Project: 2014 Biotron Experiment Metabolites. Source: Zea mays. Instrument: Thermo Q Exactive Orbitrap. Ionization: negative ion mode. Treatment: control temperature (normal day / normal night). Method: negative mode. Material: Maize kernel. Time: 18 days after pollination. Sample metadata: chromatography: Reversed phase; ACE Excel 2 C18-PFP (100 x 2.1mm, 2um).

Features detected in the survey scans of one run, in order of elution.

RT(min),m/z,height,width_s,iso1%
17.16,141.9235,1.5e5,11,-
17.16,115.9440,6.8e4,12,-
17.16,81.0452,4.3e4,15,-
17.16,126.9289,3.3e4,7,-
17.17,123.9368,1.5e5,8,-
17.17,121.9995,7.4e4,17,-
17.17,131.0255,6.8e4,4,-
17.17,115.9207,5.5e4,13,-
17.17,74.0029,1.3e5,9,-
17.17,110.9416,1.1e5,13,-
17.17,101.0142,1.1e5,14,-
17.17,139.9553,6.5e4,10,-
17.17,114.0221,3.8e4,8,-
17.18,105.0092,2.0e5,16,-
17.18,88.0187,9.9e4,9,-
17.18,132.9233,8.7e4,12,-
17.19,129.0670,5.9e4,10,-
17.21,129.0210,8.3e4,1,-
17.26,153.0330,4.0e4,2,-
17.39,112.0165,3.6e4,8,-
17.46,103.0173,9.2e4,7,-
17.49,112.0165,3.5e4,4,-
